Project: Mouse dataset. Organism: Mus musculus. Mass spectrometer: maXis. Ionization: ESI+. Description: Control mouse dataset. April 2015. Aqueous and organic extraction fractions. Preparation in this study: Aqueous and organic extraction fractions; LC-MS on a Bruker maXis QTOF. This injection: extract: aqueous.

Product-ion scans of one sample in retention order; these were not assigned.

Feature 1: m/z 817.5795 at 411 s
103.0542  5.5
104.0568  6.5
120.0798  14.5
129.1015  36.5
130.0639  7.8
130.1037  6.3
136.0754  19.8
155.0827  6.1
159.0565  7.3
159.0906  8.5
173.1259  9.4
199.1811  7.6
201.1220  12.7
212.1011  5.5
213.0924  5.6
217.0804  6.7
217.1352  5.4
219.0799  7.6
315.1502  5.6
337.2543  5.4
343.1513  7.1
355.2614  100.0
356.2656  20.5
373.2713  72.5
374.2761  13.6
424.2229  5.6
660.2890  6.3
813.4299  5.8

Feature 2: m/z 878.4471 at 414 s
102.0553  13.7
120.0816  40.5
129.1024  100.0
130.1044  9.7
136.0757  33.6
147.0759  16.4
171.1139  9.2
173.1277  12.8
200.1384  12.2
201.0864  8.5
201.1221  11.1
215.1352  8.1
217.0844  9.4
223.1061  10.5
227.1705  10.3
240.1337  17.5
242.1494  10.8
258.1405  9.8
259.0910  12.2
276.1663  13.0
298.1374  8.7
298.1761  9.4
372.1789  9.5
440.2146  11.3
458.2219  23.1
459.2213  8.1
475.2821  9.7
750.4478  8.1

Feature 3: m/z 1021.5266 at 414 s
101.0697  17.8
104.0506  21.6
110.0700  18.3
120.0801  58.0
129.1019  100.0
130.0485  20.0
130.1055  17.0
136.0741  43.9
159.0906  28.9
183.1481  20.5
187.1438  24.7
200.1375  19.3
201.1246  20.5
207.1106  17.0
215.1440  26.1
233.1278  19.7
235.1063  24.6
242.1886  21.6
260.1374  20.2
265.1236  18.3
301.1116  19.5
458.2603  31.0
504.2852  19.3
551.3396  18.8
667.8528  17.7
787.0446  20.6
918.4758  20.2
983.3035  20.9

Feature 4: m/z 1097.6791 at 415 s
120.0792  34.1
129.1010  100.0
130.0493  10.0
136.0735  22.0
167.0812  8.7
171.1125  9.7
173.1286  12.1
185.0897  13.0
199.1801  8.6
201.1197  9.2
215.1357  8.4
234.1062  12.0
240.1311  24.4
242.1469  9.5
260.1425  8.5
276.1660  14.9
298.1389  8.5
302.1041  8.9
345.1436  8.4
345.1752  10.3
371.2003  8.7
385.1715  8.5
440.2122  12.6
458.2200  18.3
603.3704  9.1
645.3140  8.4
785.0499  8.9
930.4796  8.6

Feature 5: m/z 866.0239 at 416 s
102.0562  29.8
110.0735  38.3
120.0813  74.3
129.1008  89.9
130.0500  33.1
132.0766  30.3
136.0757  100.0
147.0734  29.2
157.0994  35.8
159.0907  59.5
169.1318  25.5
173.1263  59.5
183.1509  29.4
185.1290  39.3
186.0883  26.5
186.1223  29.2
187.1434  34.4
201.1223  52.0
217.0795  51.4
219.0790  27.6
226.1154  25.7
242.1544  45.3
245.1259  41.4
376.1809  26.1
464.2777  27.1
529.2711  25.7
577.3070  30.2
646.3256  30.7

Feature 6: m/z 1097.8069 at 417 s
103.0523  21.6
120.0801  74.1
129.1021  100.0
136.0751  40.0
137.0748  18.3
159.0927  23.3
171.1129  19.7
173.1262  22.3
199.0698  20.1
201.1194  23.3
214.1545  20.1
216.0944  19.3
240.1336  51.9
242.1823  18.7
256.1281  31.1
258.1463  22.4
298.1373  21.6
298.1787  38.1
327.1641  19.8
406.1631  18.4
440.2102  30.4
458.2215  34.4
460.2334  18.8
475.2897  28.7
502.2737  19.9
552.2631  18.0
614.8247  21.3
1093.5117  24.0

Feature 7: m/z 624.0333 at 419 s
393.9689  2.6
415.9716  2.1
455.9883  2.3
475.9926  2.9
477.9898  4.9
540.0049  11.9
558.0153  6.0
622.0287  100.0
624.0334  2.5

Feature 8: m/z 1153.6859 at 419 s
120.0813  77.0
129.0666  27.2
129.1003  48.8
136.0754  35.9
159.0879  42.5
169.0986  23.4
203.1071  34.8
216.0988  25.0
227.1050  43.7
229.0822  53.3
229.1162  41.2
231.0953  25.1
242.1461  25.9
244.0923  92.4
246.1060  53.9
277.1205  24.8
330.1655  32.1
357.1433  100.0
374.1644  23.6
387.1866  26.5
471.2216  30.1
477.1821  27.6
531.2023  25.3
585.2648  29.1
601.2986  28.7
617.2907  26.5
709.3244  32.1
1104.5271  24.0

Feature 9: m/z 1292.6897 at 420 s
120.0798  70.4
129.1022  30.4
136.0780  28.1
201.1220  21.4
211.1008  24.6
216.1010  26.7
218.1504  26.1
226.0813  27.3
227.0615  19.7
229.0828  50.1
242.1516  18.6
244.0913  100.0
246.1076  44.2
273.1191  23.5
302.1005  19.2
325.1779  19.0
343.1560  30.6
357.1388  92.0
357.1720  48.1
424.2142  19.2
440.2069  20.4
442.2196  22.0
458.1862  22.6
470.2257  58.7
471.2305  28.7
581.2856  25.8
601.2841  23.5
1201.5964  19.8

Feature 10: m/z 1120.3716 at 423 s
120.0810  63.1
129.1026  36.2
133.0611  23.1
136.0763  29.6
159.0748  34.2
187.0696  22.6
187.1420  27.9
201.1227  23.7
203.1032  18.7
226.0800  21.6
227.1036  37.8
229.0843  38.7
229.1162  25.5
235.1053  18.7
244.0921  100.0
245.0911  23.7
246.1077  46.6
319.1974  19.9
357.1366  66.5
425.2103  20.1
450.2362  19.2
470.2223  41.3
528.2330  21.4
554.2410  19.0
557.2542  19.4
571.2723  19.9
572.2523  18.8
581.2739  25.4

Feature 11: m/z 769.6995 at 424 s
113.0754  19.2
120.0793  56.0
129.1012  100.0
136.0746  41.1
159.0854  26.6
173.1282  18.8
187.1427  21.7
197.1261  21.7
203.0624  28.3
212.1398  18.2
215.1382  32.1
226.1200  21.4
228.1730  19.0
240.1257  22.6
241.1488  18.8
251.1432  18.4
260.1050  34.5
276.1281  18.8
302.0936  18.8
316.1776  19.0
328.2231  19.9
330.1664  19.0
363.1734  18.6
376.2165  20.8
489.2270  20.3
589.3062  19.3
604.3751  18.8
613.2766  18.6

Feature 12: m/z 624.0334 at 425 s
331.9510  2.0
393.9699  3.6
415.9706  2.1
455.9878  2.6
475.9919  3.0
477.9893  5.7
540.0051  13.0
558.0154  4.4
622.0291  100.0
624.0331  2.8

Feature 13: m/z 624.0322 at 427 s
331.9505  2.1
393.9687  2.7
413.9763  2.3
415.9704  2.1
455.9865  3.4
475.9915  2.9
477.9878  4.3
540.0044  12.5
558.0166  4.1
622.0279  100.0
624.0317  2.5

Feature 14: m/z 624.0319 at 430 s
393.9706  3.0
413.9753  2.0
415.9725  2.2
455.9876  3.1
475.9946  3.2
477.9867  5.4
540.0054  13.2
558.0171  4.1
622.0286  100.0
624.0323  2.7

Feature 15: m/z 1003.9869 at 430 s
102.0548  47.8
120.0805  62.8
129.1022  100.0
130.0634  46.7
136.0739  51.1
137.0820  33.9
173.1258  40.0
185.0898  55.3
199.1062  29.2
199.1773  29.4
201.1218  45.6
212.0983  37.2
213.0888  33.6
216.0956  38.9
217.0853  31.1
217.1183  89.2
242.1478  33.9
274.1017  35.8
316.1487  39.7
353.1754  30.0
401.2023  81.1
464.2766  29.2
571.2999  29.7
602.2572  31.4
751.8680  33.3
859.4635  36.4
893.9311  29.2
918.4724  31.7

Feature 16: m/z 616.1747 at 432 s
115.0587  5.7
119.1071  7.2
120.0778  10.3
148.0038  5.7
162.0217  5.7
227.1810  6.8
259.1362  6.3
270.0048  5.7
288.0880  10.0
308.1148  9.2
368.4251  6.2
381.2285  6.2
425.2244  5.7
455.6939  5.8
479.0157  6.1
497.7822  5.7
521.2531  5.8
523.2769  5.7
523.3226  5.7
538.3161  7.1
539.9637  5.7
540.0106  6.0
556.1721  5.7
557.1606  37.6
558.1650  15.8
597.2130  5.7
614.1802  11.4
616.1766  100.0

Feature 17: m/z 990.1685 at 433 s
101.0725  13.4
120.0800  70.1
129.1021  100.0
130.0512  10.2
130.1053  15.2
136.0747  21.3
147.0757  14.1
159.1120  22.8
185.0905  12.0
187.1056  10.5
199.1784  10.1
223.1069  12.1
229.1178  11.2
234.1068  13.6
240.1344  26.8
256.1296  10.6
276.1713  26.2
298.1396  11.5
298.1798  10.0
371.1931  11.2
440.2107  13.1
449.2582  12.5
458.2227  19.5
459.2216  10.3
475.2849  11.1
603.3812  11.7
897.5180  14.2
990.1822  11.2

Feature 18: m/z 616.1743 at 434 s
120.0778  6.5
152.0593  3.3
185.9677  3.3
187.0549  3.3
209.0180  3.3
215.1362  3.3
244.1282  3.2
265.3227  3.3
281.1380  3.3
313.0038  3.2
313.1517  4.8
433.7703  3.7
450.7492  3.4
462.2558  3.4
478.0101  3.3
498.1331  4.8
534.2604  3.4
538.2573  3.9
541.1644  3.7
543.1658  6.4
555.1626  7.8
557.1607  44.7
557.2504  5.0
558.1628  19.3
568.0844  5.6
591.3177  4.1
614.1766  13.3
616.1752  100.0

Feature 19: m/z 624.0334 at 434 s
393.9676  2.5
455.9867  2.4
475.9928  2.6
477.9895  4.9
540.0069  10.4
558.0148  3.8
622.0287  100.0
624.0328  2.0

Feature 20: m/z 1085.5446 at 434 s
110.0728  29.3
120.0810  21.7
127.0839  15.9
129.1036  23.7
136.0764  15.2
145.0497  19.6
157.0936  14.7
186.0881  15.3
186.1264  14.0
199.1065  14.3
204.0905  21.5
330.1277  14.9
340.1630  14.3
357.1341  13.4
372.1208  14.0
399.2260  13.1
406.3479  15.6
423.3635  100.0
424.3642  37.3
441.2116  14.0
567.4068  13.1
568.4158  15.3
603.2983  13.8
617.4148  13.3
647.3494  15.3
702.3433  13.7
755.3708  18.7
1061.0385  14.7

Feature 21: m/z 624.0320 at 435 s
393.9697  2.7
475.9917  2.8
477.9884  4.8
540.0046  12.1
558.0160  3.8
622.0284  100.0
624.0320  3.0

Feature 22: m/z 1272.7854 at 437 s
120.0807  69.9
127.0366  22.5
129.1018  100.0
136.0733  22.3
159.0930  23.2
159.1133  22.1
171.1076  29.3
234.1043  22.3
240.1330  85.5
242.1453  21.9
270.1813  25.7
276.1678  45.5
298.1368  35.1
298.1719  23.0
327.1183  23.8
385.2083  21.3
401.1858  21.1
440.2196  35.6
458.2240  63.0
475.2837  34.3
603.3859  29.2
680.3807  22.3
750.4531  29.9
809.4185  24.4
897.4951  23.4
961.9437  22.5
1177.0773  30.3
1272.7970  30.1

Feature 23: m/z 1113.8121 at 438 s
120.0815  32.4
129.1022  100.0
157.0928  11.9
159.1118  21.8
171.1129  11.9
185.0884  11.9
201.1202  13.8
227.1046  10.6
234.1052  26.1
240.1326  35.3
242.1482  12.9
244.0968  10.7
276.1673  15.0
298.1785  10.0
316.1487  11.6
423.3581  10.3
440.2124  24.5
441.2079  10.6
458.2220  42.5
475.2817  12.0
537.2564  9.5
604.3790  9.7
698.3722  9.8
785.0547  13.0
909.4655  9.5
926.4711  9.4
1052.5494  11.1
1068.5464  10.7

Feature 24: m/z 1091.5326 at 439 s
104.0549  17.4
120.0809  24.4
129.1062  25.8
130.0610  16.1
136.0759  11.2
159.0890  13.7
199.1125  13.8
199.1866  11.2
201.1223  17.3
215.1827  12.5
217.0770  11.2
251.0991  13.5
258.0974  11.6
259.0885  15.4
316.1573  14.2
415.2077  13.1
423.3512  14.3
457.2154  12.2
507.1225  16.7
508.1274  27.2
617.1715  11.8
631.2866  14.6
632.3384  14.1
917.4913  11.8
921.4459  12.1
930.4314  12.1
969.2072  11.5
1091.5319  100.0

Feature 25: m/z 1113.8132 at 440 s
101.0706  13.8
102.0567  14.4
120.0823  27.9
129.1024  100.0
136.0752  15.6
147.0730  12.5
159.1131  15.2
171.1100  11.8
185.0903  17.0
199.1770  11.6
216.0986  13.9
234.1064  22.2
240.1347  32.6
242.1816  13.4
249.1236  11.2
276.1661  12.3
280.1668  17.6
345.1700  16.7
357.1665  12.8
440.2138  22.2
441.2138  14.7
458.2246  35.5
475.2871  20.1
542.2526  13.7
750.4591  14.5
784.7243  12.5
785.4059  11.4
966.0181  10.9

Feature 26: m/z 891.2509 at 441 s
102.0557  16.7
120.0797  65.0
129.1017  100.0
130.1043  15.0
136.0760  26.0
159.1104  19.1
173.1234  10.5
187.1100  10.8
198.0867  10.2
199.1785  10.9
201.1182  11.4
217.0818  12.8
223.1095  15.9
231.0891  9.6
231.1135  11.5
240.1352  15.3
249.1208  16.0
276.1683  12.3
298.1459  10.0
341.1444  10.1
385.1728  11.7
440.2134  11.5
458.2221  16.6
475.2839  22.1
622.8340  11.0
755.3386  10.4
809.9125  10.7
877.4182  13.6

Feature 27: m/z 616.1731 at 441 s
119.0831  4.9
155.1225  5.9
173.1262  5.6
177.1244  4.9
232.0875  4.9
314.1665  6.7
321.1506  4.9
367.1805  4.9
379.2102  5.8
387.3965  5.4
407.4828  6.4
470.2009  5.7
472.1190  5.0
478.0140  4.9
498.1532  11.2
502.2673  7.2
508.2712  5.9
521.2599  5.9
555.1536  7.6
556.1521  6.9
556.2541  5.0
557.1580  35.2
558.1721  18.2
559.1471  14.5
573.2590  10.8
586.8690  5.1
598.1564  5.0
616.1740  100.0

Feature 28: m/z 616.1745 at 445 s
120.0913  7.2
147.0722  6.9
165.0681  6.6
166.8628  6.6
179.0475  13.5
187.0058  6.8
199.0234  6.7
270.9702  6.6
287.1382  6.6
313.1504  6.7
410.4612  8.4
413.2521  6.7
468.2265  9.8
479.2375  7.0
484.9488  9.5
492.1807  6.8
499.1431  7.6
510.5396  6.9
540.2563  7.7
557.1643  33.3
558.0081  10.1
558.1669  22.9
573.2283  8.1
573.2822  15.4
574.2528  6.9
602.1495  6.9
614.1741  10.4
616.1742  100.0

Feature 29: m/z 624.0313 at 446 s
393.9697  3.0
413.9756  2.3
455.9854  2.8
475.9925  3.1
477.9887  5.5
540.0060  11.8
541.0073  2.3
558.0175  4.4
622.0286  100.0
624.0317  3.0

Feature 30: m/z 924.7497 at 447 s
101.0699  62.0
110.0710  31.4
120.0795  77.9
129.1035  100.0
130.0625  29.5
136.0741  84.1
159.0918  45.6
159.1174  27.6
197.1269  27.3
200.1378  30.1
212.1421  41.3
226.1179  31.7
230.1089  27.3
301.1302  29.0
303.1398  28.7
321.2542  28.1
350.1320  29.2
400.2000  30.1
544.2736  29.8
583.3021  34.7
679.3469  28.1
740.3870  30.6
747.9119  27.6
805.3515  27.3
849.9127  30.9
853.4199  36.6
862.9940  44.0
921.9945  31.2

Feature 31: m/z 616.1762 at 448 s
129.1020  11.9
155.0458  11.9
161.1254  12.1
208.1355  11.4
253.0487  13.5
262.1809  13.5
333.1735  11.7
339.9830  11.4
425.1778  11.5
470.4688  14.2
472.5344  11.7
477.9797  12.3
482.2268  13.5
489.0599  11.5
517.0630  12.6
534.4258  13.3
539.2814  16.7
540.0037  12.3
548.2941  11.7
556.7614  12.6
557.1678  40.0
558.0175  14.7
558.1653  22.0
573.2690  17.9
574.2673  14.2
575.2732  13.9
614.1743  16.7
616.1716  100.0

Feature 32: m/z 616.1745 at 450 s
143.0882  11.5
153.0742  13.1
157.0619  14.1
187.1092  13.7
213.0132  12.0
219.1419  11.5
230.1149  12.4
244.1311  11.3
246.0067  15.3
297.1501  11.1
403.0556  11.9
408.1577  12.0
418.1334  13.0
444.9663  12.0
447.3541  12.8
451.8441  12.4
477.9879  17.3
484.2402  14.6
511.1783  16.1
543.1824  12.8
551.2803  13.0
552.2620  11.3
557.1658  38.3
558.0084  13.7
558.1663  18.1
559.1625  11.3
614.1832  11.7
616.1791  100.0

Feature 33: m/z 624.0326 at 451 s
331.9531  2.1
393.9698  3.3
455.9851  2.8
475.9940  3.0
477.9896  6.2
540.0040  13.5
541.0089  2.5
558.0152  4.6
622.0284  100.0
624.0315  2.3

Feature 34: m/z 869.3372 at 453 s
98.0583  33.6
110.0714  87.5
112.0830  29.6
120.0803  100.0
129.1029  78.1
130.0665  53.3
136.0737  76.3
159.0912  44.0
183.1128  32.8
199.0489  31.5
201.1194  66.9
203.1249  32.8
226.1188  38.4
231.1139  33.9
241.0800  30.1
243.1303  45.1
301.1247  36.0
314.1272  32.0
316.1378  31.7
326.1614  36.5
354.1416  29.6
393.1998  32.3
416.2259  34.7
441.2152  29.9
457.2346  32.5
526.7607  30.9
544.2260  32.3
691.3843  32.5

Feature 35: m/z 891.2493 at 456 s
102.0568  35.0
103.0518  26.2
120.0813  49.0
121.0841  17.7
129.1012  100.0
131.0820  20.1
132.0780  20.5
136.0753  58.8
138.0583  22.0
159.0905  28.1
186.0891  20.6
188.0797  18.9
189.0937  18.5
201.1225  17.4
216.0961  25.1
217.0855  17.6
226.1194  17.1
230.1126  18.0
273.1212  20.9
277.1186  17.6
428.2518  22.4
440.2101  18.1
441.2253  18.4
600.3126  17.4
609.2891  17.7
623.3326  18.0
650.3183  17.1
883.4692  17.4

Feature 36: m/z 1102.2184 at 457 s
110.0695  38.3
120.0790  45.5
129.1014  36.8
138.0543  59.1
144.0648  22.3
159.0907  29.9
168.0678  27.3
173.0946  34.4
186.0787  30.5
187.1088  21.9
201.1190  27.9
204.0843  100.0
215.0602  22.7
217.1360  26.0
242.1493  26.0
255.1235  23.6
290.0858  47.2
308.0949  33.1
331.2691  21.0
366.1339  24.2
477.2401  21.6
622.0311  29.0
635.2653  22.7
673.2289  25.5
790.8932  21.0
982.5431  23.6
1062.5308  22.3
1087.0027  21.9

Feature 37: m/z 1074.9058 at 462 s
104.0516  27.7
120.0785  45.1
129.1021  95.1
130.0666  31.6
138.0555  72.6
159.0921  28.6
168.0646  33.3
173.1301  46.3
186.0740  38.6
204.0852  100.0
229.1158  33.0
230.1116  53.0
242.1461  50.2
290.0922  32.1
325.1747  32.6
329.1808  31.6
342.1377  27.7
366.1393  45.8
376.1823  61.9
454.2325  39.8
487.2502  48.4
504.2354  49.8
528.1838  31.4
617.3129  50.2
678.9125  32.3
690.3373  29.8
715.3569  35.6
826.3843  28.6

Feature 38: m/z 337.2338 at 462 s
109.0985  11.6
121.0974  9.1
133.0919  9.3
135.1200  8.9
136.9934  9.3
145.0997  9.3
162.9120  8.9
169.9777  8.8
173.1292  8.8
179.0873  11.0
196.8509  8.9
215.8869  8.6
216.1179  9.7
217.9710  11.5
225.1396  8.6
227.0129  10.2
239.8834  9.1
242.2751  10.4
272.9362  9.3
283.1402  9.1
285.1225  8.5
293.1736  9.7
293.1975  8.9
313.2060  11.1
319.2014  10.7
324.9137  11.9
335.2264  9.4
337.2329  100.0

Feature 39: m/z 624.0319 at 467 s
393.9694  3.6
413.9758  2.3
415.9729  2.1
455.9861  2.2
475.9934  3.7
477.9879  5.8
540.0051  12.9
558.0151  5.0
622.0283  100.0
624.0336  3.1

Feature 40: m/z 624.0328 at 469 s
393.9695  3.0
415.9703  2.6
455.9868  2.1
475.9922  2.5
477.9875  5.5
540.0045  11.9
558.0157  4.9
622.0289  100.0
624.0316  2.3

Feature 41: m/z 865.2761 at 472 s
110.0725  24.6
120.0797  100.0
129.1012  68.7
136.0739  55.4
141.0660  28.0
159.0926  35.9
173.1318  24.1
185.1263  25.8
185.1652  24.1
211.1388  23.9
215.0806  22.2
217.1323  24.3
226.0764  24.1
227.1094  26.3
240.1286  23.6
242.1854  21.4
244.0926  24.8
290.0901  25.3
317.1632  27.5
365.1966  24.8
385.1437  21.7
430.2363  25.3
520.2630  26.8
637.3230  21.4
646.3157  23.4
663.5733  21.4
767.3475  21.4
794.3636  21.7

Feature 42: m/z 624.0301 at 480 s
393.9694  3.3
413.9749  2.3
415.9702  2.1
455.9874  3.1
475.9914  3.4
477.9886  4.6
540.0040  11.8
558.0179  4.2
622.0284  100.0
624.0308  2.5

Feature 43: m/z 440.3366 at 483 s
95.0849  9.6
119.1071  7.1
121.0611  8.1
121.1039  6.8
123.0927  6.6
128.9845  7.0
135.1159  8.8
144.1020  12.1
145.0485  14.9
158.9259  7.2
159.1184  19.6
181.1226  10.9
189.1557  6.6
191.1825  7.6
196.1257  7.0
221.0081  8.0
244.2215  9.7
247.1601  7.4
256.0431  6.9
266.9818  7.1
327.2211  6.9
348.3223  7.7
359.1292  7.0
376.3246  6.8
382.1764  13.1
438.1915  11.2
438.2334  7.1
440.3340  100.0

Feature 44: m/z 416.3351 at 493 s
85.0279  7.9
109.8649  8.0
113.0628  9.8
113.0924  18.2
144.0988  18.4
145.0494  19.3
153.1312  8.3
175.1422  7.9
185.0135  9.0
205.1375  8.4
215.1733  7.9
219.2021  8.6
221.1737  8.0
224.0034  8.0
230.1633  8.0
241.0408  9.2
255.2033  14.5
260.0680  8.3
261.8491  9.0
285.0658  9.4
292.9182  8.0
296.2075  10.2
309.0830  8.4
328.0170  8.2
335.1694  10.5
357.1716  8.4
357.2628  9.1
416.3330  100.0

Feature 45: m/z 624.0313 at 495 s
393.9685  2.6
455.9848  3.0
475.9916  2.7
477.9872  5.2
540.0045  11.0
558.0162  4.3
622.0285  100.0
624.0317  2.2

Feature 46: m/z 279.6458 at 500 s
91.0536  7.3
98.9838  12.5
104.1065  22.4
110.9751  13.5
112.9900  15.2
118.9206  43.1
124.9991  74.5
133.0322  7.6
135.9214  8.5
136.9313  31.3
149.0220  8.8
154.9420  15.6
162.9453  39.7
166.0643  23.1
171.0316  9.2
172.9511  8.6
180.9573  35.6
181.0253  15.6
184.0727  100.0
185.0480  8.9
186.0583  9.9
192.9599  9.3
198.9657  18.4
199.9714  7.5
210.9680  11.6
224.1023  8.6
240.0981  41.5
257.1090  7.7

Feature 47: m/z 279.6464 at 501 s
104.1066  20.4
105.1099  8.3
110.9756  17.6
112.9898  24.2
118.9196  18.5
121.0185  8.4
124.9989  63.2
126.0061  7.5
128.9873  8.1
131.0011  11.0
135.9206  8.9
136.9299  31.1
139.0307  7.4
154.9425  21.3
162.9460  24.8
163.0152  9.8
166.0622  39.1
172.9505  7.5
180.9554  32.0
181.0256  27.8
184.0722  100.0
185.0766  8.8
198.9660  18.5
210.9659  12.2
216.9810  9.1
239.0955  7.4
240.0294  9.8
240.0981  45.8

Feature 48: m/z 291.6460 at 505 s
95.0868  12.4
98.9845  25.4
104.1105  23.1
118.9177  32.3
124.9995  54.1
136.9292  53.1
138.9618  14.8
146.9926  17.4
149.0338  15.5
153.0252  15.0
154.9388  14.7
162.9472  49.3
166.0647  18.7
180.9569  23.9
181.0248  39.9
184.0392  12.1
184.0734  100.0
185.0736  13.4
191.0775  11.9
192.9538  19.4
198.9651  21.7
201.0053  13.0
210.9676  14.3
222.0181  17.7
226.0110  12.2
231.0654  14.2
240.0992  27.9
241.0977  15.5

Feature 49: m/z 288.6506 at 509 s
91.0513  16.1
102.0930  20.2
104.1080  18.6
124.9982  34.0
136.9307  47.8
147.0217  17.5
150.9807  15.4
154.9393  24.1
162.9477  17.0
166.0616  16.8
170.9117  21.3
172.9519  31.0
179.0129  16.1
181.0250  17.0
184.0735  100.0
205.0054  16.8
206.9245  18.1
209.9485  15.2
237.9886  19.9
240.1005  50.4
242.0153  19.1
252.9562  16.3
256.0006  34.0
256.0216  34.0
258.0329  15.2
259.0125  16.6
271.0131  14.8
272.9926  17.5

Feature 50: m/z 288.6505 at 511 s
104.1062  33.1
112.9887  27.0
118.9193  15.5
124.9994  63.1
136.9318  42.6
140.9900  15.9
150.9888  11.7
154.9420  15.8
162.9444  60.0
170.9143  13.9
177.0012  18.1
180.9580  48.3
181.0246  17.5
184.0733  100.0
188.9201  14.7
192.9556  13.6
198.9631  11.7
206.9830  11.5
208.9375  11.5
210.9719  12.8
225.9857  12.3
226.0156  11.7
228.9772  17.5
237.9931  11.5
240.0098  19.2
240.1004  32.6
253.0900  11.4
256.0019  12.9

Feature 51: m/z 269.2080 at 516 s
102.9269  7.9
104.1103  7.9
118.9194  28.5
126.9761  7.6
136.9301  100.0
139.0322  8.1
140.9169  8.7
152.9811  9.2
152.9980  7.6
154.9415  41.9
162.9415  7.9
174.9460  12.6
174.9776  8.3
178.0581  9.9
179.0686  7.6
179.9673  10.0
180.9511  7.4
181.9726  7.8
190.9606  7.5
192.9561  38.8
198.9732  7.8
199.0040  8.3
203.0873  8.3
210.9680  30.1
211.9697  8.1
213.0104  7.6
228.9757  10.1
236.9702  7.5
